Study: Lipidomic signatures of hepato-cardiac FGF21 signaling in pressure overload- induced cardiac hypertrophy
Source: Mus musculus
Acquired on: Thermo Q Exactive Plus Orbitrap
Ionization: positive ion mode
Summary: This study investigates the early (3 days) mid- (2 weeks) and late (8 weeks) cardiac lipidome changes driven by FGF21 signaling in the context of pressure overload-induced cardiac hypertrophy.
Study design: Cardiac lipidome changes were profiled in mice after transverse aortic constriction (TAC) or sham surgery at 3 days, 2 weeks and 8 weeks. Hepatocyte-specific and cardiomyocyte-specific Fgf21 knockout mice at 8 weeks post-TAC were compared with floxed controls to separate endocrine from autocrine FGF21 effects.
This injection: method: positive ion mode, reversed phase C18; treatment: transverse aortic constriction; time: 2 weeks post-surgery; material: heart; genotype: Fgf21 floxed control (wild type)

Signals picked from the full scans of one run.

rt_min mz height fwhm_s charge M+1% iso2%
5.50 820.5281 1.4e5 8 1 72 -
5.50 214.2273 1.2e5 55 - - -
5.50 914.5751 7.5e4 5 - - -
5.52 820.5850 2.0e5 22 - - -
5.52 881.6012 1.5e5 4 - - -
5.52 372.2219 8.4e4 54 - - -
5.52 434.2740 7.0e4 31 - - -
5.53 721.5853 5.6e5 8 1 47 10
5.53 844.5057 1.3e5 8 1 54 -
5.53 445.3668 7.4e4 9 - - -
5.53 712.4899 7.3e4 6 - - -
5.54 814.5352 1.8e6 6 1 47 -
5.54 867.5844 3.5e5 8 1 57 -
5.54 923.6468 2.4e5 8 1 58 22
5.54 764.5393 2.2e5 5 1 59 -
5.54 599.5029 1.7e5 9 1 42 -
5.54 778.5546 1.6e5 5 1 50 -
5.54 810.5264 1.2e5 8 1 55 -
5.54 716.5217 9.6e4 13 - - -
5.54 677.4330 8.7e4 4 - - -
5.54 899.5117 7.5e4 4 - - -
5.56 850.6053 8.3e5 8 1 54 14
5.56 839.5534 4.6e5 11 - - -
5.56 623.5028 4.3e5 11 1 43 -
5.56 835.6023 4.0e5 9 1 20 19
5.56 909.6311 3.8e5 8 1 54 15
5.56 1249.7378 2.4e5 5 1 58 -
5.56 841.5909 1.6e5 15 1 35 -
5.56 850.5877 1.2e5 6 - - -
5.56 722.4907 6.8e4 3 - - -
5.57 816.5535 5.0e5 8 1 61 -
5.57 1227.7557 1.4e5 6 1 70 -
5.57 582.4723 1.2e5 6 - - -
5.59 385.3455 1.8e5 6 - - -
5.59 832.4865 1.2e5 4 1 69 -
5.59 258.2785 8.1e4 47 - - -
5.59 193.1220 7.4e4 49 - - -
5.61 880.5836 1.6e6 8 1 58 25
5.61 906.5992 8.8e5 8 1 52 20
5.61 848.5777 2.8e5 10 1 53 -
5.61 840.5874 2.7e5 13 - - -
5.61 880.5627 2.2e5 8 1 48 -
5.61 195.1223 1.6e5 11 - - -
5.61 896.6148 1.3e5 7 1 82 -
5.61 906.5760 1.3e5 8 - - -
5.61 845.4390 9.8e4 11 1 62 -
5.61 478.3884 7.2e4 31 - - -
5.62 791.5130 5.7e5 4 - - -
5.62 647.4814 1.8e5 6 - - -
5.62 648.4687 1.1e5 7 - - -
5.62 844.4403 8.1e4 9 - - -
5.62 369.4275 7.2e4 20 - - -
5.62 903.6564 7.0e4 6 - - -
5.64 647.5028 1.4e6 7 1 39 -
5.64 875.6257 8.8e5 7 1 59 -
5.64 889.6415 4.7e5 7 - - -
5.64 692.5220 4.7e5 7 1 42 -
5.64 766.5386 3.8e5 7 1 56 -
5.64 776.5598 2.2e5 11 1 66 -
5.64 902.5735 2.2e5 7 1 44 -
5.64 648.4807 1.4e5 9 - - -
5.64 826.4767 1.4e5 9 1 76 -
5.64 846.5740 1.1e5 7 - - -
5.64 885.5465 1.0e5 7 1 68 -
5.64 876.6066 9.4e4 5 - - -
5.64 288.1798 8.2e4 47 - - -
5.64 394.3519 7.9e4 48 - - -
5.65 811.5054 9.2e5 11 1 25 -
5.65 768.5541 7.6e5 9 1 45 14
5.65 625.5185 3.9e5 7 1 46 -
5.65 798.5642 2.0e5 10 1 59 -
5.65 758.5130 1.7e5 6 - - -
5.65 686.5114 1.6e5 6 - - -
5.65 261.2279 9.6e4 33 - - -
5.65 199.3667 9.5e4 4 - - -
5.65 796.5271 8.3e4 6 - - -
5.67 440.3579 1.3e5 240 - - -
5.67 694.4593 9.6e4 6 - - -
5.67 227.2112 9.1e4 48 - - -
5.67 334.1851 8.9e4 34 - - -
5.67 171.1376 7.5e4 47 - - -
5.67 432.2371 7.5e4 7 - - -
5.67 865.5480 7.4e4 5 - - -
5.67 748.5445 6.9e4 17 - - -
5.67 286.2369 6.8e4 28 - - -
5.68 184.0730 1.2e6 11 1 7 -
5.68 783.5632 8.4e5 8 - - -
5.68 865.5687 4.5e5 8 1 57 -
5.68 784.5853 2.5e5 7 1 54 -
5.68 848.5420 2.0e5 8 1 53 -
5.68 404.4087 1.2e5 5 - - -
5.68 823.5308 1.1e5 31 - - -
5.68 230.2473 9.6e4 54 - - -
5.70 864.6209 1.2e6 13 1 48 16
5.70 746.5120 4.4e5 8 - - -
5.70 649.5193 3.6e5 9 1 48 -
5.70 765.0520 2.7e5 12 1 57 -
5.70 914.6369 1.7e5 9 - - -
5.70 894.6021 1.4e5 15 1 42 -
5.70 383.0285 9.1e4 4 - - -
5.70 458.4711 8.8e4 52 - - -
5.72 738.5067 1.7e6 7 1 47 10
5.72 828.5502 1.6e6 9 1 48 -
5.72 715.5746 3.6e5 10 1 41 -
5.72 844.5236 2.1e5 10 1 43 -
5.72 935.6471 1.6e5 12 1 61 -
5.72 893.6001 1.5e5 14 - - -
5.72 766.5741 1.4e5 9 1 65 -
5.72 851.2498 1.2e5 5 1 54 -
5.72 829.5375 7.8e4 11 - - -
5.72 227.1749 7.0e4 48 - - -
5.74 171.1488 5.7e5 55 - - -
5.74 802.5365 4.1e5 15 1 48 -
5.74 814.6052 3.6e5 13 1 47 -
5.74 510.3698 3.4e5 9 3 104 -
5.74 838.6055 3.3e5 12 1 59 21
5.74 805.5395 1.7e5 7 - - -
5.74 850.2492 1.4e5 4 - - -
5.74 183.1013 7.9e4 46 - - -
5.74 794.5090 7.3e4 14 - - -
5.75 688.4910 1.3e5 9 1 61 -
5.75 949.6624 1.1e5 15 1 75 -
5.75 486.3546 1.1e5 51 - - -
5.75 732.4963 9.7e4 14 - - -
5.75 383.2794 9.6e4 9 - - -
5.75 915.6396 8.0e4 10 - - -
5.75 184.9852 7.0e4 10 - - -
5.77 822.5273 2.0e5 22 - - -
5.77 424.3623 1.4e5 54 - - -
5.77 907.6179 9.1e4 9 - - -
5.78 762.5071 1.4e6 8 1 48 -
5.78 741.5513 1.8e5 7 1 37 -
5.78 242.2836 1.2e5 55 - - -
5.78 337.2728 1.0e5 12 - - -
5.78 313.2729 9.9e4 24 - - -
5.78 206.1019 8.2e4 30 - - -
5.78 784.4897 7.3e4 4 - - -
5.80 747.5174 1.2e6 9 1 42 11
5.80 792.5753 7.0e5 8 1 44 -
5.80 769.4991 6.8e5 8 1 46 10
5.80 186.0578 5.9e5 54 - - -
5.80 890.6377 4.4e5 7 1 50 16
5.80 734.5781 3.0e5 6 1 41 -
5.80 848.6365 2.8e5 8 1 45 -
5.80 824.5785 2.6e5 9 1 52 -
5.80 834.6206 2.1e5 8 1 60 -
5.80 572.5246 1.2e5 7 - - -
5.80 862.6056 7.1e4 8 - - -
5.80 870.5407 6.9e4 6 - - -
5.82 720.4965 1.3e6 8 1 44 11
5.82 854.5662 5.9e5 8 1 56 -
5.82 738.5429 2.3e5 10 1 50 -
5.82 426.3206 1.6e5 8 - - -
5.82 742.4785 1.1e5 5 - - -
5.82 228.1953 1.0e5 54 - - -
5.82 791.4808 1.0e5 7 - - -
5.84 1034.7968 4.8e5 7 1 58 24
5.84 840.5499 4.7e5 10 1 56 15
5.84 846.5990 2.9e5 8 1 47 -
5.84 877.6251 1.9e5 10 1 35 -
5.84 562.5191 1.4e5 6 - - -
5.84 625.5876 1.3e5 5 - - -
5.84 376.2685 7.1e4 48 - - -
5.84 752.5594 7.0e4 27 - - -
5.85 517.9021 1.1e6 8 2 67 -
5.85 345.6034 9.5e4 7 3 65 -
5.85 225.2087 6.9e4 9 - - -
5.87 774.5644 1.1e5 8 1 56 -
5.88 613.5186 4.2e5 7 1 39 -
5.88 890.5749 2.6e5 6 1 62 19
5.88 866.5898 2.0e5 7 1 56 -
5.88 873.5461 1.4e5 9 1 50 -
5.88 627.5345 1.2e5 7 - - -
5.90 525.0452 9.4e5 10 3 87 -
5.90 772.4888 1.2e5 8 - - -
5.90 904.5898 9.1e4 6 - - -
5.91 394.0355 1.9e5 10 2 61 -
5.91 760.5851 1.8e5 9 1 54 -
5.91 872.6272 1.7e5 11 1 58 -
5.91 899.6462 8.0e4 8 - - -
5.93 184.0731 1.0e6 10 1 8 -
5.93 836.5565 2.8e5 11 - - -
5.93 760.5647 1.8e5 12 1 47 -
5.93 810.6000 1.4e5 15 1 60 -
5.93 915.6778 1.4e5 12 - - -
5.93 152.0703 1.3e5 55 - - -
5.93 1195.3307 1.2e5 5 2 113 -
5.93 1201.8074 9.0e4 5 2 93 -
5.93 852.6101 8.9e4 11 - - -
5.93 783.2821 7.4e4 5 - - -
5.94 787.0628 5.6e5 11 2 118 -
5.94 820.5240 5.0e5 13 1 47 -
5.94 826.6066 3.4e5 15 1 52 18
5.94 394.2863 1.9e5 8 - - -
5.94 805.0505 1.6e5 7 - - -
5.94 885.4928 1.3e5 12 - - -
5.94 195.7661 1.2e5 7 - - -
5.94 811.0276 8.3e4 7 2 123 -
5.94 866.5219 8.2e4 11 1 66 -
5.94 801.5398 8.1e4 6 2 80 -
